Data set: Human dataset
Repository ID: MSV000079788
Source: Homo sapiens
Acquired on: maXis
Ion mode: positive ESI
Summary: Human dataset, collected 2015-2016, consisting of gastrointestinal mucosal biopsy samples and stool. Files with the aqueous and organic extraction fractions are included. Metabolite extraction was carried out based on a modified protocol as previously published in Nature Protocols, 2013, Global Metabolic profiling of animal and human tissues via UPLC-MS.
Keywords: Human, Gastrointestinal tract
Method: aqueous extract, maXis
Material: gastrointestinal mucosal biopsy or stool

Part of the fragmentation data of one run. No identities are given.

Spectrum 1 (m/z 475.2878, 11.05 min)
Peak	Peak m/z	I(rel) %
1	475.281	17
2	472.365	25
3	364.175	9
4	363.170	74
5	341.302	10
6	331.190	10
7	319.181	10
8	308.111	17
9	307.109	74
10	270.292	9
11	251.046	100
12	206.831	10
13	205.017	9
14	109.100	12

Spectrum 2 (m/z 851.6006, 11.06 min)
Peak	Peak m/z	I(rel) %
1	851.601	100
2	770.778	12
3	717.331	14
4	702.496	11
5	599.631	12
6	583.407	10
7	525.291	11
8	414.283	10
9	403.974	12
10	298.096	11
11	210.123	11
12	185.164	10
13	166.122	11
14	97.064	12

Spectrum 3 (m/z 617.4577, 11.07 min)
Peak	Peak m/z	I(rel) %
1	617.459	100
2	558.019	11
3	540.004	26
4	477.987	12
5	475.994	11
6	455.983	9
7	413.978	4
8	396.949	4
9	393.969	19
10	349.964	4
11	337.163	4
12	331.954	7
13	311.946	6
14	290.921	5

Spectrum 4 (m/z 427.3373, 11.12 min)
Peak	Peak m/z	I(rel) %
1	427.338	100
2	425.287	9
3	341.800	7
4	314.198	6
5	285.063	6
6	259.151	7
7	244.068	6
8	235.895	6
9	195.010	7
10	169.026	7
11	151.108	7
12	139.152	7
13	114.969	6
14	113.002	8

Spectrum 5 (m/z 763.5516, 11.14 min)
Peak	Peak m/z	I(rel) %
1	763.552	100
2	720.956	6
3	641.452	7
4	633.252	6
5	555.649	7
6	509.265	7
7	500.342	9
8	469.130	6
9	391.157	6
10	305.250	7
11	221.094	6
12	186.166	7
13	166.181	6
14	117.069	6

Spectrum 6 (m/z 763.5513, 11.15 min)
Peak	Peak m/z	I(rel) %
1	763.551	100
2	745.559	4
3	634.404	4
4	623.169	4
5	564.843	4
6	520.641	5
7	455.178	4
8	356.692	5
9	316.143	4
10	315.185	5
11	274.181	4
12	186.014	5
13	166.040	4
14	137.075	4

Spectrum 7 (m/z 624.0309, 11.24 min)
Peak	Peak m/z	I(rel) %
1	622.029	100
2	558.014	5
3	540.006	12
4	477.987	5

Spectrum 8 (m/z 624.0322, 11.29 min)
Peak	Peak m/z	I(rel) %
1	622.028	100
2	540.005	12
3	477.988	5

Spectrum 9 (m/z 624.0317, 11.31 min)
Peak	Peak m/z	I(rel) %
1	622.029	100
2	558.016	5
3	540.004	14
4	477.988	6

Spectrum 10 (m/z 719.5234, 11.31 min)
Peak	Peak m/z	I(rel) %
1	719.524	100
2	692.438	2
3	511.209	2
4	509.243	2
5	494.437	2
6	488.176	2
7	465.235	2
8	463.104	2
9	413.215	3
10	384.767	2
11	326.992	2
12	282.960	2
13	247.246	2
14	170.202	2

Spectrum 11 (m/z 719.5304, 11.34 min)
Peak	Peak m/z	I(rel) %
1	719.529	100
2	700.553	3
3	619.115	3
4	465.120	3
5	442.727	3
6	423.283	3
7	410.028	3
8	391.307	3
9	371.225	3
10	349.025	3
11	335.409	3
12	284.820	3
13	239.120	3
14	184.074	4

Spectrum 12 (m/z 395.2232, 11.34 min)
Peak	Peak m/z	I(rel) %
1	331.180	35
2	313.167	42
3	209.081	38
4	189.006	77
5	187.025	39
6	185.011	56
7	184.984	56
8	181.053	38
9	176.987	46
10	174.990	100
11	173.011	72
12	170.996	46
13	158.996	66
14	116.977	37

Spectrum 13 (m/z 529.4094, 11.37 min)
Peak	Peak m/z	I(rel) %
1	529.408	100
2	417.350	4
3	411.247	4
4	399.291	4
5	393.232	6
6	333.192	4
7	314.990	4
8	301.278	4
9	265.200	4
10	173.097	4
11	171.997	5
12	161.134	4
13	155.024	4
14	151.012	6

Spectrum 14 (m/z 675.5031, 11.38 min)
Peak	Peak m/z	I(rel) %
1	675.504	100
2	422.209	3
3	349.270	3
4	331.228	3
5	321.237	2
6	283.239	3
7	251.236	3
8	246.932	3
9	184.077	2
10	180.876	2
11	180.064	3
12	177.105	3
13	177.005	2
14	125.032	3

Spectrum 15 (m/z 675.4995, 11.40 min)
Peak	Peak m/z	I(rel) %
1	675.500	100
2	627.633	2
3	627.284	2
4	617.135	2
5	510.796	2
6	394.731	2
7	378.314	3
8	351.273	2
9	351.243	3
10	237.128	2
11	213.218	2
12	156.029	2
13	136.067	2
14	125.022	2

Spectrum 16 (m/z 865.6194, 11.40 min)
Peak	Peak m/z	I(rel) %
1	865.620	100
2	787.446	11
3	585.147	5
4	519.267	6
5	497.286	4
6	423.853	4
7	420.230	5
8	417.213	4
9	381.293	5
10	310.131	4
11	304.205	4
12	175.157	4
13	147.113	4
14	113.072	4

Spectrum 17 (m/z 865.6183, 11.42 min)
Peak	Peak m/z	I(rel) %
1	865.619	100
2	863.549	4
3	807.852	4
4	762.922	5
5	643.851	4
6	475.402	4
7	471.233	5
8	455.301	6
9	440.760	4
10	419.228	6
11	381.290	4
12	363.155	5
13	245.132	4
14	245.082	4

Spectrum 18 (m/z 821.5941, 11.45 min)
Peak	Peak m/z	I(rel) %
1	821.592	100
2	648.292	4
3	579.013	5
4	533.776	4
5	519.256	5
6	435.725	4
7	431.974	4
8	381.291	4
9	201.015	4
10	184.105	4
11	184.074	6
12	168.033	4
13	159.093	5
14	158.162	5

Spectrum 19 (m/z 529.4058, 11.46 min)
Peak	Peak m/z	I(rel) %
1	529.406	100
2	520.197	8
3	429.223	10
4	427.236	10
5	413.199	9
6	411.242	13
7	333.192	14
8	289.161	8
9	227.096	8
10	219.042	8
11	209.125	12
12	207.132	9
13	197.061	16
14	165.088	8

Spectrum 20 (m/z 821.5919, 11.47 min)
Peak	Peak m/z	I(rel) %
1	821.592	100
2	819.609	4
3	817.599	4
4	810.957	5
5	625.309	4
6	603.342	4
7	543.052	3
8	492.005	3
9	415.113	4
10	349.282	3
11	236.058	3
12	184.956	4
13	184.073	5
14	171.010	3

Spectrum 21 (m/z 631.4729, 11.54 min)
Peak	Peak m/z	I(rel) %
1	631.473	100
2	470.336	3
3	459.143	3
4	435.000	3
5	381.973	3
6	354.201	3
7	349.175	3
8	336.178	6
9	334.161	4
10	327.222	3
11	305.160	3
12	270.962	3
13	270.105	3
14	188.102	3

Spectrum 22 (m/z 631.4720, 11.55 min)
Peak	Peak m/z	I(rel) %
1	631.475	100
2	528.083	3
3	359.268	3
4	354.194	4
5	339.210	3
6	331.114	3
7	327.230	3
8	323.275	3
9	319.900	3
10	310.769	3
11	301.140	4
12	252.080	4
13	170.991	2
14	159.980	3

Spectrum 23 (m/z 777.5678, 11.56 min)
Peak	Peak m/z	I(rel) %
1	777.567	100
2	748.998	3
3	544.957	3
4	483.034	3
5	438.214	3
6	401.135	4
7	339.302	3
8	338.237	3
9	323.958	3
10	310.107	3
11	184.074	5
12	110.071	3
13	104.050	3
14	99.122	3

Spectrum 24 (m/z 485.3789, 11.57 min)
Peak	Peak m/z	I(rel) %
1	485.378	100
2	441.295	8
3	398.178	8
4	347.083	8
5	333.181	11
6	327.003	8
7	312.017	8
8	289.095	9
9	203.016	9
10	179.032	8
11	177.006	8
12	153.133	8
13	138.973	8
14	136.991	8

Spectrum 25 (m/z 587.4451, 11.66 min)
Peak	Peak m/z	I(rel) %
1	587.449	100
2	558.013	10
3	487.391	5
4	408.256	5
5	393.967	7
6	355.161	5
7	300.141	19
8	299.138	71
9	288.304	5
10	286.126	10
11	212.124	5
12	155.011	7
13	145.118	6
14	129.976	5

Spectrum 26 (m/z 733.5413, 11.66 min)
Peak	Peak m/z	I(rel) %
1	733.538	100
2	619.353	5
3	571.328	5
4	554.895	5
5	531.565	5
6	508.875	6
7	460.200	6
8	446.765	5
9	377.302	15
10	225.194	5
11	184.948	5
12	184.072	5
13	165.155	5
14	109.102	6

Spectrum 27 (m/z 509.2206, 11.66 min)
Peak	Peak m/z	I(rel) %
1	509.216	100
2	421.238	10
3	411.077	9
4	389.294	9
5	376.978	9
6	375.309	10
7	334.813	9
8	289.159	10
9	261.965	9
10	247.077	9
11	245.091	9
12	237.925	9
13	178.023	9
14	145.063	9

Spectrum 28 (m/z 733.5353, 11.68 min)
Peak	Peak m/z	I(rel) %
1	733.536	100
2	701.570	3
3	576.257	3
4	560.336	3
5	409.162	3
6	377.288	7
7	371.331	3
8	339.963	3
9	317.145	3
10	267.145	3
11	260.090	3
12	180.147	3
13	157.078	3
14	136.080	3

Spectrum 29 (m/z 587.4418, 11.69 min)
Peak	Peak m/z	I(rel) %
1	587.444	100
2	558.011	10
3	546.049	3
4	519.078	3
5	501.780	3
6	427.936	4
7	323.792	3
8	313.192	3
9	300.138	5
10	299.135	36
11	271.147	5
12	204.987	3
13	193.015	3
14	171.032	3

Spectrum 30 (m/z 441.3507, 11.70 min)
Peak	Peak m/z	I(rel) %
1	441.350	100
2	439.327	12
3	369.183	10
4	361.802	9
5	322.170	12
6	267.201	9
7	253.045	11
8	190.009	10
9	185.009	16
10	175.122	16
11	161.092	9
12	146.914	11
13	126.963	9
14	103.954	9

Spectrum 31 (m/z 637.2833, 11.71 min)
Peak	Peak m/z	I(rel) %
1	637.280	26
2	583.227	8
3	582.223	31
4	581.221	100
5	527.158	5
6	526.167	10
7	525.161	39
8	469.098	5
9	394.076	9
10	393.072	32
11	338.014	7
12	337.012	33
13	295.098	8
14	147.112	13

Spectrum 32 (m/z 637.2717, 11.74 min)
Peak	Peak m/z	I(rel) %
1	637.270	28
2	583.216	7
3	582.214	28
4	581.211	100
5	526.154	10
6	525.153	38
7	469.091	12
8	394.068	7
9	393.065	36
10	338.008	6
11	337.006	36
12	239.033	6
13	147.109	9

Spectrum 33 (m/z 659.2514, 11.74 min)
Peak	Peak m/z	I(rel) %
1	659.252	100
2	638.283	4
3	527.276	4
4	393.926	4
5	392.150	5
6	380.252	5
7	344.273	5
8	337.001	4
9	301.125	12
10	298.909	5
11	154.020	4
12	153.098	4
13	133.970	4
14	129.098	4

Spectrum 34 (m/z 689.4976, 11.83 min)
Peak	Peak m/z	I(rel) %
1	689.498	100
2	557.535	3
3	555.017	3
4	536.872	3
5	534.733	3
6	431.881	3
7	425.129	3
8	332.241	3
9	291.082	3
10	274.781	3
11	212.039	3
12	194.947	4
13	193.120	3
14	189.160	4

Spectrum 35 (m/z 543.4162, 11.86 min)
Peak	Peak m/z	I(rel) %
1	543.418	100
2	527.329	7
3	479.088	6
4	386.063	6
5	333.861	7
6	318.945	6
7	291.250	6
8	287.115	7
9	286.206	6
10	217.049	7
11	177.168	7
12	168.070	8
13	155.002	6
14	97.099	7

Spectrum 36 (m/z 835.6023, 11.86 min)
Peak	Peak m/z	I(rel) %
1	835.601	100
2	566.317	4
3	558.952	5
4	476.182	4
5	454.978	4
6	443.984	5
7	425.418	6
8	400.749	5
9	359.212	4
10	344.289	4
11	278.169	4
12	244.905	5
13	243.179	5
14	213.143	4

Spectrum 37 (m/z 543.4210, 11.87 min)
Peak	Peak m/z	I(rel) %
1	543.421	100
2	435.933	6
3	377.213	9
4	345.271	7
5	334.181	6
6	288.956	6
7	253.040	6
8	249.938	6
9	223.159	6
10	210.034	7
11	203.895	7
12	197.913	6
13	149.135	6
14	105.070	6

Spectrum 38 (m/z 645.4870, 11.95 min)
Peak	Peak m/z	I(rel) %
1	645.487	100
2	520.652	11
3	495.897	9
4	470.357	12
5	418.957	12
6	388.739	11
7	386.805	9
8	344.208	10
9	330.141	9
10	310.154	10
11	284.805	10
12	227.072	9
13	196.088	10
14	124.077	10

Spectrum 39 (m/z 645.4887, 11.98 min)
Peak	Peak m/z	I(rel) %
1	645.487	100
2	641.704	5
3	520.029	5
4	479.689	5
5	300.969	5
6	251.187	4
7	235.112	6
8	221.156	4
9	212.183	4
10	212.049	5
11	184.886	6
12	173.020	5
13	150.947	6
14	142.007	5

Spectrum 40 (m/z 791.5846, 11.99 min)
Peak	Peak m/z	I(rel) %
1	791.582	100
2	765.380	4
3	616.626	4
4	605.573	4
5	378.311	4
6	300.986	3
7	268.823	4
8	265.247	4
9	259.253	4
10	184.070	4
11	177.004	4
12	130.109	4
13	111.119	4
14	107.054	4

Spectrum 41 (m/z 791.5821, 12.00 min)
Peak	Peak m/z	I(rel) %
1	791.584	100
2	607.617	3
3	559.305	3
4	488.875	3
5	457.284	3
6	406.668	4
7	382.257	3
8	375.343	3
9	344.311	3
10	287.296	3
11	184.074	3
12	166.060	3
13	110.853	3
14	95.087	5

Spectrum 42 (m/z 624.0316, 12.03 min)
Peak	Peak m/z	I(rel) %
1	622.029	100
2	558.015	5
3	540.005	12
4	477.989	6

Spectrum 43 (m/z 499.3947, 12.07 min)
Peak	Peak m/z	I(rel) %
1	499.397	100
2	474.951	7
3	441.203	9
4	382.801	7
5	373.681	8
6	319.257	7
7	289.014	7
8	215.038	7
9	195.068	13
10	184.073	7
11	162.973	7
12	156.988	7
13	119.956	8
14	117.097	10

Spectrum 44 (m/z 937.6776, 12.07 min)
Peak	Peak m/z	I(rel) %
1	937.675	100
2	933.973	7
3	903.409	7
4	691.346	7
5	519.254	6
6	453.364	7
7	430.744	7
8	329.907	6
9	325.929	8
10	271.119	6
11	221.143	8
12	196.080	6
13	158.966	6
14	102.056	6

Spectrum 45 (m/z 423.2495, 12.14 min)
Peak	Peak m/z	I(rel) %
1	359.209	66
2	341.194	51
3	203.019	46
4	189.002	81
5	187.023	48
6	185.010	62
7	184.983	78
8	181.049	73
9	174.990	100
10	173.009	70
11	170.995	79
12	167.035	52
13	158.994	97
14	130.998	64

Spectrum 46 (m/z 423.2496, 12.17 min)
Peak	Peak m/z	I(rel) %
1	341.196	50
2	199.026	45
3	199.000	42
4	189.006	87
5	185.009	63
6	184.985	41
7	183.026	31
8	181.053	39
9	176.984	31
10	174.990	72
11	173.010	100
12	170.994	72
13	158.995	50
14	130.999	36

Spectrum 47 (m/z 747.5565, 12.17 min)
Peak	Peak m/z	I(rel) %
1	747.556	100
2	745.165	3
3	744.326	3
4	482.815	3
5	482.313	4
6	425.290	3
7	385.137	3
8	305.871	3
9	212.029	4
10	211.049	3
11	211.023	3
12	191.916	3
13	174.135	3
14	135.117	3

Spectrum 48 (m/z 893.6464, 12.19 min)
Peak	Peak m/z	I(rel) %
1	893.645	100
2	891.818	5
3	827.377	3
4	767.710	3
5	746.326	3
6	545.001	3
7	519.338	3
8	503.778	3
9	406.197	4
10	351.256	3
11	336.126	4
12	266.111	4
13	169.204	4
14	113.060	4

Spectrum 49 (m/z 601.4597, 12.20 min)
Peak	Peak m/z	I(rel) %
1	601.458	100
2	598.573	8
3	504.733	7
4	477.100	6
5	414.046	6
6	347.926	6
7	315.187	6
8	285.807	7
9	264.893	6
10	245.074	6
11	243.164	7
12	183.046	7
13	177.114	8
14	167.086	8

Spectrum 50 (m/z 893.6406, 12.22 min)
Peak	Peak m/z	I(rel) %
1	893.647	100
2	850.652	7
3	755.387	6
4	684.313	6
5	529.016	6
6	452.198	6
7	395.293	6
8	378.973	6
9	317.208	7
10	282.914	6
11	258.915	7
12	257.245	7
13	163.109	6
14	137.088	6

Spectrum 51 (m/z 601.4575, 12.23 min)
Peak	Peak m/z	I(rel) %
1	601.460	100
2	472.667	6
3	415.308	7
4	363.300	7
5	355.151	7
6	342.308	6
7	339.248	7
8	184.885	12
9	183.053	7
10	177.023	6
11	164.919	6
12	161.071	7
13	158.096	7
14	117.086	7

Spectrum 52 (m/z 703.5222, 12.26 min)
Peak	Peak m/z	I(rel) %
1	703.524	100
2	632.580	6
3	475.297	6
4	339.186	6
5	308.802	7
6	289.240	6
7	264.894	7
8	256.082	6
9	251.970	7
10	241.089	7
11	184.071	14
12	168.986	7
13	168.080	6
14	143.015	6

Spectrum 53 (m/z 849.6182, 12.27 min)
Peak	Peak m/z	I(rel) %
1	849.620	100
2	845.524	3
3	802.077	4
4	767.383	4
5	563.069	5
6	555.346	4
7	534.260	4
8	521.296	4
9	510.977	4
10	497.719	3
11	328.289	4
12	169.028	4
13	156.948	4
14	147.100	5

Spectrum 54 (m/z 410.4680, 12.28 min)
Peak	Peak m/z	I(rel) %
1	410.466	100
2	395.293	9
3	391.371	10
4	242.302	9
5	242.278	13
6	239.957	11
7	221.063	10
8	205.032	9
9	185.090	9
10	181.044	9
11	169.031	9
12	135.966	9
13	122.972	9
14	95.082	10

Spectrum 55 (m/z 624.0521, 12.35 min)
Peak	Peak m/z	I(rel) %
1	622.048	100
2	558.032	4
3	540.022	12
4	478.002	7

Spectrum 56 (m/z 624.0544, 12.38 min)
Peak	Peak m/z	I(rel) %
1	622.050	100
2	558.035	4
3	540.024	11
4	478.004	5

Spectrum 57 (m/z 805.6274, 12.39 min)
Peak	Peak m/z	I(rel) %
1	805.628	100
2	700.242	6
3	387.241	5
4	380.725	6
5	368.365	5
6	360.766	5
7	351.263	5
8	263.943	5
9	243.199	5
10	242.861	5
11	213.063	5
12	184.084	6
13	158.984	6
14	150.935	5

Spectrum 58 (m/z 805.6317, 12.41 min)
Peak	Peak m/z	I(rel) %
1	805.630	100
2	803.365	5
3	802.650	4
4	726.059	5
5	723.982	4
6	644.962	4
7	591.274	4
8	529.362	4
9	433.253	5
10	380.719	4
11	357.224	4
12	201.060	5
13	184.077	5
14	58.928	5

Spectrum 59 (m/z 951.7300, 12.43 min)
Peak	Peak m/z	I(rel) %
1	951.731	100
2	762.034	8
3	727.980	8
4	706.003	8
5	625.843	8
6	444.719	8
7	396.178	9
8	362.758	10
9	347.235	8
10	258.254	9
11	183.082	8
12	156.976	8
13	114.085	8
14	113.038	11

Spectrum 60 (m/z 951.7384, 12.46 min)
Peak	Peak m/z	I(rel) %
1	951.737	100
2	916.394	9
3	579.990	10
4	573.707	8
5	571.157	8
6	518.451	9
7	453.302	8
8	452.114	9
9	443.152	11
10	434.752	8
11	365.237	10
12	321.250	9
13	182.078	8
14	180.881	10

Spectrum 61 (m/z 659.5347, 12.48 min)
Peak	Peak m/z	I(rel) %
1	659.536	100
2	657.467	8
3	616.208	9
4	571.661	7
5	490.056	9
6	350.739	7
7	332.977	9
8	330.884	7
9	299.131	7
10	251.197	8
11	238.962	8
12	187.156	7
13	183.220	7
14	152.065	8

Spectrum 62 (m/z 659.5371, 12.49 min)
Peak	Peak m/z	I(rel) %
1	659.540	100
2	613.759	8
3	523.262	9
4	497.278	8
5	441.180	9
6	395.340	8
7	341.752	7
8	327.283	8
9	323.196	8
10	272.119	8
11	184.085	7
12	166.969	8
13	155.048	7
14	121.073	9

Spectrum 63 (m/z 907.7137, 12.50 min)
Peak	Peak m/z	I(rel) %
1	907.719	100
2	851.492	9
3	838.704	8
4	832.263	9
5	636.290	8
6	621.233	9
7	600.685	11
8	474.196	9
9	444.166	9
10	416.967	10
11	365.272	9
12	351.220	8
13	135.118	9
14	123.120	9

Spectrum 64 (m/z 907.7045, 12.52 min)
Peak	Peak m/z	I(rel) %
1	907.699	100
2	847.345	7
3	843.888	7
4	663.846	8
5	659.500	9
6	511.288	7
7	452.782	7
8	414.206	7
9	376.264	8
10	335.169	7
11	325.279	8
12	302.161	10
13	289.120	7
14	222.862	8

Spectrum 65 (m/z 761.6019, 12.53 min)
Peak	Peak m/z	I(rel) %
1	761.601	100
2	758.601	8
3	396.261	7
4	351.283	7
5	346.319	7
6	310.199	7
7	293.214	7
8	290.846	6
9	284.813	6
10	283.925	6
11	209.001	7
12	185.077	7
13	155.111	7
14	110.105	8

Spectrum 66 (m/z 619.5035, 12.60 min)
Peak	Peak m/z	I(rel) %
1	619.503	8
2	558.030	30
3	541.020	9
4	540.019	100
5	478.000	30
6	476.003	25
7	457.990	8
8	455.999	16
9	415.981	16
10	413.986	15
11	393.979	23
12	351.967	9
13	331.961	12
14	289.950	8

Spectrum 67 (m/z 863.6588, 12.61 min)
Peak	Peak m/z	I(rel) %
1	863.663	100
2	802.306	8
3	691.740	8
4	629.896	7
5	615.877	8
6	550.488	7
7	533.028	7
8	502.344	13
9	440.964	8
10	389.361	8
11	354.179	9
12	310.146	8
13	255.052	9
14	204.084	8

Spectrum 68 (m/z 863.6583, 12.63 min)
Peak	Peak m/z	I(rel) %
1	863.659	100
2	814.953	8
3	743.400	9
4	677.430	8
5	629.750	7
6	577.587	11
7	479.290	7
8	420.738	7
9	375.190	7
10	371.162	8
11	245.084	8
12	243.227	8
13	214.231	8
14	107.982	7

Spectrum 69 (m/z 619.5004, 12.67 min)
Peak	Peak m/z	I(rel) %
1	619.501	14
2	558.026	35
3	540.016	100
4	477.999	40
5	476.004	22
6	455.996	19
7	415.980	13
8	413.984	18
9	393.979	25
10	351.966	16
11	339.256	12
12	331.960	14
13	290.934	8
14	289.950	8

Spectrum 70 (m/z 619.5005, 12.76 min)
Peak	Peak m/z	I(rel) %
1	619.499	21
2	558.026	35
3	540.016	100
4	478.995	8
5	477.997	40
6	476.002	25
7	457.989	11
8	455.996	16
9	415.980	16
10	413.982	12
11	393.978	23
12	351.967	12
13	339.256	17
14	331.960	11

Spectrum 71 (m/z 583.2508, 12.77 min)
Peak	Peak m/z	I(rel) %
1	583.250	100
2	568.574	8
3	558.030	16
4	530.477	7
5	504.045	6
6	476.014	10
7	469.135	7
8	464.145	6
9	393.969	6
10	258.101	7
11	200.898	7
12	190.903	6
13	185.891	6
14	137.101	6

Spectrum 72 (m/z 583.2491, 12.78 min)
Peak	Peak m/z	I(rel) %
1	583.249	100
2	581.390	7
3	559.025	7
4	558.027	14
5	543.994	6
6	489.281	6
7	329.250	7
8	257.115	7
9	240.814	10
10	193.081	6
11	158.971	7
12	145.071	6
13	105.987	6
14	97.999	7

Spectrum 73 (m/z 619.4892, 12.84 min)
Peak	Peak m/z	I(rel) %
1	558.014	24
2	541.004	7
3	540.005	100
4	477.987	30
5	475.991	21
6	457.981	6
7	455.984	17
8	415.969	12
9	413.977	12
10	395.963	7
11	393.969	21
12	351.958	8
13	331.952	9
14	289.943	7

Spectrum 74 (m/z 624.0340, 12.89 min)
Peak	Peak m/z	I(rel) %
1	622.029	100
2	558.015	4
3	540.005	13
4	477.988	5

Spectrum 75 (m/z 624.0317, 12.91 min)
Peak	Peak m/z	I(rel) %
1	622.028	100
2	558.015	5
3	540.004	12
4	477.989	6
5	393.969	5

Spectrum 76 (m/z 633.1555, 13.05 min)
Peak	Peak m/z	I(rel) %
1	633.157	100
2	631.589	13
3	543.502	14
4	358.072	20
5	357.150	15
6	356.759	14
7	356.073	23
8	355.154	14
9	346.797	14
10	284.814	13
11	268.995	14
12	151.043	15
13	126.064	16
14	124.937	14

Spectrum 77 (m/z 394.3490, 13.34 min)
Peak	Peak m/z	I(rel) %
1	394.350	100
2	380.200	4
3	332.181	4
4	324.263	4
5	323.260	4
6	322.256	9
7	263.288	4
8	199.967	4
9	189.012	5
10	184.890	3
11	173.011	3
12	134.098	18
13	131.000	5
14	98.963	3

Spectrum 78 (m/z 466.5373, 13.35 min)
Peak	Peak m/z	I(rel) %
1	466.539	100
2	464.432	12
3	446.299	11
4	440.239	11
5	423.260	12
6	407.378	11
7	333.291	14
8	294.947	12
9	213.040	11
10	210.108	13
11	201.895	16
12	191.002	12
13	172.001	12
14	116.970	11

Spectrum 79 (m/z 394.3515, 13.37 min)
Peak	Peak m/z	I(rel) %
1	394.352	100
2	324.267	1
3	323.263	5
4	322.256	5
5	135.101	1
6	134.098	13
7	106.065	1

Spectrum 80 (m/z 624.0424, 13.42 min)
Peak	Peak m/z	I(rel) %
1	622.038	100
2	558.024	4
3	540.013	14
4	477.995	7

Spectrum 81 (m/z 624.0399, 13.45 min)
Peak	Peak m/z	I(rel) %
1	622.036	100
2	540.012	12
3	477.994	5

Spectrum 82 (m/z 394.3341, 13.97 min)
Peak	Peak m/z	I(rel) %
1	394.334	100
2	323.252	20
3	298.110	10
4	250.156	10
5	243.951	10
6	227.031	10
7	214.177	10
8	200.017	10
9	191.106	12
10	191.012	10
11	136.098	10
12	135.094	18
13	134.092	39
14	123.093	11

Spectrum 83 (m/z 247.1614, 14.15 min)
Peak	Peak m/z	I(rel) %
1	205.110	8
2	189.106	8
3	172.074	10
4	166.106	8
5	165.106	8
6	158.077	10
7	149.085	9
8	148.086	34
9	130.073	10
10	125.086	12
11	124.083	100
12	123.118	8
13	109.064	11
14	107.061	8

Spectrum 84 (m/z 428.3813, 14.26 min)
Peak	Peak m/z	I(rel) %
1	428.381	100
2	426.397	8
3	414.380	8
4	413.366	8
5	357.198	6
6	324.030	6
7	255.054	7
8	231.158	12
9	205.080	6
10	184.886	12
11	163.906	7
12	161.098	7
13	137.052	7
14	133.065	7

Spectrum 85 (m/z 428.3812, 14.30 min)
Peak	Peak m/z	I(rel) %
1	428.380	100
2	383.220	10
3	381.087	10
4	313.202	9
5	260.112	9
6	256.066	9
7	245.082	9
8	203.112	11
9	170.958	11
10	161.985	10
11	158.961	9
12	148.012	13
13	140.987	8
14	111.088	15

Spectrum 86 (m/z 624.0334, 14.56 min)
Peak	Peak m/z	I(rel) %
1	622.030	100
2	558.017	6
3	540.006	13
4	477.989	6

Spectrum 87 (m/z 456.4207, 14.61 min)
Peak	Peak m/z	I(rel) %
1	456.422	100
2	454.495	10
3	440.968	12
4	387.196	12
5	315.191	12
6	286.911	10
7	244.179	12
8	232.068	12
9	216.111	12
10	181.950	11
11	162.047	11
12	147.046	13
13	144.104	11
14	82.898	13

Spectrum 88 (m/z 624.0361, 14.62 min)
Peak	Peak m/z	I(rel) %
1	622.032	100
2	558.019	7
3	540.008	18
4	477.990	6
5	475.993	5
6	393.973	6

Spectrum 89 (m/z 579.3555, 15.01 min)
Peak	Peak m/z	I(rel) %
1	579.357	100
2	577.427	12
3	532.345	11
4	443.158	12
5	373.239	29
6	343.232	15
7	329.234	15
8	327.905	12
9	320.233	12
10	289.120	11
11	283.105	11
12	257.953	11
13	242.844	21
14	163.138	12

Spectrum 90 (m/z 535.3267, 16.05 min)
Peak	Peak m/z	I(rel) %
1	535.326	100
2	533.413	16
3	533.343	25
4	487.346	17
5	399.151	16
6	301.147	22
7	300.795	15
8	243.815	19
9	232.068	15
10	195.231	16
11	176.070	16
12	163.053	14
13	158.968	17
14	123.115	18

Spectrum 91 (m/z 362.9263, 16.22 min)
Peak	Peak m/z	I(rel) %
1	320.331	9
2	278.136	11
3	268.062	16
4	236.172	9
5	226.983	10
6	226.950	46
7	225.004	9
8	182.894	14
9	167.074	13
10	158.991	10
11	158.963	100
12	102.095	10
13	91.053	9
14	90.976	10
